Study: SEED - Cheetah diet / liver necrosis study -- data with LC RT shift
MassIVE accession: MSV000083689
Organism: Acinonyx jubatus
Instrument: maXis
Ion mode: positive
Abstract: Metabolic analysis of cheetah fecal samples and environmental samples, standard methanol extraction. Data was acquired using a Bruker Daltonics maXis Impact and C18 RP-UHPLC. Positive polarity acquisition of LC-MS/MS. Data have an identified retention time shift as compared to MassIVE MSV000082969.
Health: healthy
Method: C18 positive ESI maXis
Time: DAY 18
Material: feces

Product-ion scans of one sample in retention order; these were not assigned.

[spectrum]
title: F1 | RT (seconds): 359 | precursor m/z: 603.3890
151.0756, 36; 152.0765, 8; 163.0752, 11; 165.0911, 100; 166.0965, 17
175.0782, 9; 205.1236, 14; 209.0798, 13; 357.2800, 36; 415.2803, 9
427.3546, 32; 431.2462, 24; 449.2614, 27; 577.2740, 12

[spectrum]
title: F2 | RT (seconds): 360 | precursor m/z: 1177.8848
339.2696, 3; 357.2797, 100; 358.2832, 26; 359.2861, 3; 375.2897, 11
376.2920, 3

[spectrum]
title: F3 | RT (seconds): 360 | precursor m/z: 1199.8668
357.2800, 10; 415.2826, 100; 416.2859, 26; 417.2885, 4; 433.2931, 17
434.2956, 4; 807.5743, 4

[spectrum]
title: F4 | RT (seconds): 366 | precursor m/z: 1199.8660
415.2828, 100; 416.2861, 26; 417.2890, 4; 433.2934, 12; 434.2968, 3
807.5741, 17; 808.5776, 9

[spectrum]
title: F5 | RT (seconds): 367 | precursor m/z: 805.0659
357.2798, 20; 358.2825, 6; 413.2672, 26; 414.2704, 7; 415.2825, 100
416.2860, 19; 433.2936, 12; 608.4193, 3

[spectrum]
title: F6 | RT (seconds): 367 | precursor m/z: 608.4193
165.0914, 6; 175.1476, 4; 275.2027, 4; 357.2799, 100; 358.2831, 28
413.2378, 8; 429.2315, 15; 430.2332, 5; 431.2473, 35; 432.2520, 9
447.2423, 19; 449.2584, 35; 450.2628, 10; 467.2692, 13

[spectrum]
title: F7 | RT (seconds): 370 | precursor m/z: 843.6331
357.2798, 24; 358.2820, 6; 395.2957, 7; 397.3109, 100; 398.3141, 29
399.3179, 4; 413.3049, 6; 415.3214, 86; 416.3252, 25; 417.3284, 4

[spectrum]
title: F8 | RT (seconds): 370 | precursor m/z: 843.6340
357.2796, 16; 358.2834, 5; 379.3000, 3; 397.3107, 100; 398.3143, 28
399.3190, 5; 415.3209, 65; 416.3242, 21; 417.3257, 3

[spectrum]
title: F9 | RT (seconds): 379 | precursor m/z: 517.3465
125.0011, 4; 184.0736, 44; 201.0521, 3; 263.2283, 4; 395.2229, 3
431.2438, 8; 449.2530, 4; 453.2714, 4; 460.2248, 5; 473.2885, 3
489.2916, 4; 497.3273, 4; 515.3343, 42; 517.3517, 100

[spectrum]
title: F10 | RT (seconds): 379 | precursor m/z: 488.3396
81.0697, 11; 95.0864, 23; 121.1018, 24; 131.0860, 14; 135.1171, 11
147.1184, 13; 217.1609, 11; 429.2259, 15; 451.2931, 11; 485.3327, 17
486.3309, 17; 486.4165, 12; 488.3381, 100

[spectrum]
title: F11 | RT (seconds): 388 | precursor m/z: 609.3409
219.0650, 4; 355.2615, 2; 356.2666, 2; 413.2675, 51; 414.2706, 17
415.2761, 3; 431.2780, 5; 609.3402, 100

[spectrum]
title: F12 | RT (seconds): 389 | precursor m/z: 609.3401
413.2663, 75; 414.2708, 18; 431.2802, 7; 609.3383, 100

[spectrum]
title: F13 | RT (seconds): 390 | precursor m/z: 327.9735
114.0135, 6; 114.9964, 11; 116.9914, 11; 142.0057, 63; 144.0036, 17
178.9737, 4; 264.9856, 36; 266.9846, 7; 291.9956, 47; 293.0031, 21
293.9946, 14; 295.0051, 6; 308.2968, 9; 327.9732, 100

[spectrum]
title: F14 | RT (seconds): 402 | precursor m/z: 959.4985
345.2064, 5; 959.4959, 100

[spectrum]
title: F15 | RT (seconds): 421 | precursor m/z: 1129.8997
169.1236, 3; 195.1390, 3; 249.1852, 3; 323.2738, 5; 341.2845, 15
342.2888, 4; 359.2949, 100; 360.2985, 25; 361.3016, 4

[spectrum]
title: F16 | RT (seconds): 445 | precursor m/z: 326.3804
81.0682, 1; 121.1001, 2; 184.2071, 2; 186.2234, 24; 187.2237, 4
326.3782, 100

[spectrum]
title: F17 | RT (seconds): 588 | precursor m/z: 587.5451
80.9472, 5; 211.0973, 5; 252.8820, 5; 255.1283, 5; 529.4599, 5
558.0206, 6; 585.4893, 17; 587.5512, 100

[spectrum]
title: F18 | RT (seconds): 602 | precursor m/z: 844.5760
221.1139, 5; 333.1014, 5; 397.1787, 5; 783.1810, 7; 844.5826, 100

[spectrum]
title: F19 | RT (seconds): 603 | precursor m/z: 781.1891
107.9683, 3; 224.0662, 4; 285.0180, 4; 299.0640, 4; 301.0694, 3
355.0750, 6; 356.0669, 7; 357.0689, 7; 373.0998, 3; 779.4744, 3
779.5493, 3; 781.1890, 100

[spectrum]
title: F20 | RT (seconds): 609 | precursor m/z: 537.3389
80.9478, 12; 82.9454, 7; 181.0851, 10; 195.1035, 7; 209.0772, 7
265.1042, 7; 282.2808, 24; 283.2800, 7; 318.7948, 8; 336.8046, 11
381.8026, 9; 535.1644, 8; 535.3204, 10; 537.3409, 100

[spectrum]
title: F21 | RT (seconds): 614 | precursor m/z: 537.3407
179.0699, 9; 193.0844, 8; 237.1122, 8; 282.2790, 32; 299.3030, 8
309.1341, 9; 318.7901, 12; 336.8021, 9; 363.7893, 21; 381.8008, 16
453.7893, 10; 471.7903, 13; 535.3250, 9; 537.3400, 100

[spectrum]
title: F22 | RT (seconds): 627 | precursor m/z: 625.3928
477.9925, 5; 540.0057, 13; 558.0182, 5; 622.0291, 100; 623.0328, 26
625.3926, 4

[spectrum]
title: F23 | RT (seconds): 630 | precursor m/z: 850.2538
223.0634, 27; 285.0119, 20; 297.0829, 16; 299.0613, 28; 341.0194, 15
355.0699, 100; 356.0702, 31; 357.0711, 26; 359.0323, 20; 360.0352, 11
371.1017, 27; 372.1001, 11; 429.0899, 16; 445.1174, 12

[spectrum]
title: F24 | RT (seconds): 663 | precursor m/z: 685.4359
123.0425, 8; 137.0565, 11; 179.0692, 7; 193.0855, 7; 197.0781, 13
237.1123, 11; 251.1317, 7; 265.1088, 8; 311.1455, 8; 682.1204, 7
682.4678, 11; 683.4302, 13; 683.6344, 10; 685.4334, 100

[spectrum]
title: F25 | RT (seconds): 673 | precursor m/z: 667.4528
123.0410, 8; 181.0866, 7; 207.1029, 6; 209.0784, 8; 253.1011, 5
265.1029, 6; 283.1094, 5; 311.2891, 5; 323.1524, 7; 337.1706, 5
351.1777, 4; 381.1915, 4; 665.3593, 4; 667.4539, 100

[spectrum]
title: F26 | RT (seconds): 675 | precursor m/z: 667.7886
90.9800, 6; 107.9664, 7; 123.0436, 5; 158.9629, 8; 169.0470, 5
225.0681, 5; 226.9515, 9; 235.1309, 5; 237.1093, 9; 311.3026, 5
409.2674, 4; 664.4421, 5; 665.4105, 5; 667.7911, 100

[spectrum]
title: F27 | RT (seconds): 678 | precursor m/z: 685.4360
685.2732, 1; 685.4358, 100

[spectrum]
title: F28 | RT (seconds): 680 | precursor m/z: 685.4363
685.4360, 100

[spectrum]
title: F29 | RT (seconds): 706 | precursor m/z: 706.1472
90.9771, 10; 123.0395, 8; 132.9874, 6; 158.9649, 26; 162.9993, 5
163.0763, 5; 211.0960, 5; 216.9227, 7; 226.9522, 35; 230.9837, 5
267.1233, 5; 323.1464, 5; 331.1512, 5; 706.1471, 100

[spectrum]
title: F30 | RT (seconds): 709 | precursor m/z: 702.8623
90.9792, 41; 123.0437, 13; 132.9880, 12; 158.9658, 93; 179.0682, 11
184.8887, 12; 193.0856, 12; 195.0970, 16; 197.0782, 11; 226.9521, 100
293.1330, 12; 294.9445, 15; 430.9116, 13; 699.6157, 13

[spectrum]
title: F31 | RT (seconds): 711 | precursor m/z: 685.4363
90.9776, 4; 107.9684, 4; 132.9868, 4; 158.9662, 8; 193.0818, 4
197.0776, 3; 216.9247, 5; 218.9222, 4; 226.9499, 3; 281.0995, 3
309.1306, 4; 367.1515, 3; 683.4344, 6; 685.4354, 100

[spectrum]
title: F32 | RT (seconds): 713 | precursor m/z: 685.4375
132.9838, 4; 147.0058, 3; 158.9655, 11; 181.0844, 4; 207.0992, 4
216.9230, 6; 218.9219, 3; 223.0924, 4; 226.9496, 7; 263.9631, 3
279.1217, 3; 683.3876, 3; 683.4443, 5; 685.4330, 100

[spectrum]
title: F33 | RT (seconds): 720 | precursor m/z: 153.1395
95.0639, 5; 96.0791, 6; 111.0919, 6; 125.1103, 11; 153.1398, 100

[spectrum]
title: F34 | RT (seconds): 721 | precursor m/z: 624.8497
158.9644, 5; 216.9243, 6; 226.9531, 5; 331.9565, 3; 475.9896, 3
477.9919, 5; 540.0079, 12; 558.0153, 4; 622.0285, 100; 623.0299, 18

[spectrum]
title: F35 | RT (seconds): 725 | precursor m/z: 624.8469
158.9654, 5; 216.9241, 6; 226.9520, 8; 477.9947, 3; 540.0071, 11
622.0295, 100; 623.0291, 12

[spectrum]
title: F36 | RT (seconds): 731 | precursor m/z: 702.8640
90.9777, 11; 158.9641, 35; 226.9518, 100; 227.9545, 4; 280.8971, 7
294.9395, 8; 362.9267, 14; 430.9145, 6
